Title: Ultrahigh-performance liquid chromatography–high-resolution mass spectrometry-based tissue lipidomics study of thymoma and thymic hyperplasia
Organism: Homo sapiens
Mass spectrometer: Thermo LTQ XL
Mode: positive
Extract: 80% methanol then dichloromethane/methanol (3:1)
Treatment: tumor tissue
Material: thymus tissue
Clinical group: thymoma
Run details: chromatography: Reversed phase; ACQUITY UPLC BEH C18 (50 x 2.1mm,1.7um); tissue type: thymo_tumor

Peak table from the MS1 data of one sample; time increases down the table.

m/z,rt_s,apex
834.529,502,3.1e4
810.518,502,2.8e4
835.666,502,2.0e4
724.484,502,2.0e4
198.689,502,1.5e4
810.729,502,1.5e4
836.690,502,1.2e4
810.568,503,1.1e5
724.501,503,4.2e4
311.330,503,4.1e4
835.650,503,3.8e4
196.794,503,3.4e4
836.574,503,2.6e4
724.590,503,1.8e4
680.452,503,1.7e4
551.303,503,1.6e4
780.587,503,4.9e4
810.525,503,2.5e4
273.493,503,2.4e4
674.510,503,1.8e4
810.438,503,1.6e4
269.303,503,1.4e4
269.283,503,1.4e4
706.516,503,1.3e4
810.711,504,2.4e4
198.684,504,2.2e4
714.586,504,1.9e4
810.483,504,1.7e4
810.570,505,7.6e4
846.632,505,2.0e4
811.679,505,1.3e4
268.299,506,1.1e5
836.647,506,3.4e4
836.582,506,3.2e4
750.570,506,1.9e4
837.643,506,1.9e4
750.516,506,1.8e4
810.694,506,1.7e4
607.373,506,1.6e4
794.722,506,1.4e4
196.794,507,2.8e4
810.541,508,1.8e4
836.657,509,2.1e4
930.603,509,2.0e4
810.674,509,1.8e4
724.562,509,1.7e4
582.507,509,1.6e4
704.521,509,1.5e4
770.631,509,1.4e4
708.490,509,1.3e4
146.164,509,1.3e4
658.539,511,7.2e4
780.552,511,4.6e4
102.091,511,4.3e4
736.541,511,3.7e4
806.603,511,3.6e4
551.300,511,1.5e4
686.570,512,2.4e4
384.346,513,1.7e4
836.538,513,1.5e4
684.554,513,1.3e4
719.604,513,4.2e4
123.055,513,3.4e4
100.735,513,2.7e4
810.570,513,2.3e4
730.536,513,1.6e4
912.642,513,1.4e4
834.568,513,1.3e4
836.549,513,1.3e4
184.073,513,1.3e4
836.580,513,1.2e4
174.160,514,3.5e4
732.552,514,2.6e4
429.403,514,2.1e4
196.797,514,2.1e4
116.143,514,1.5e4
783.606,514,1.3e4
145.169,515,2.0e4
237.091,516,1.0e5
177.033,516,6.1e4
111.091,516,1.7e4
115.122,516,1.6e4
777.559,517,6.9e4
794.567,517,4.2e4
113.107,517,3.8e4
311.013,517,3.4e4
608.522,517,2.7e4
844.581,517,1.3e4
118.085,518,7.7e4
782.602,518,2.6e4
1121.084,518,2.2e4
1098.008,518,1.3e4
1076.027,519,9.1e4
560.499,519,2.2e4
538.548,519,1.4e4
704.557,520,3.3e4
778.560,520,1.6e4
822.597,521,3.6e4
864.634,521,3.3e4
522.512,521,1.4e4
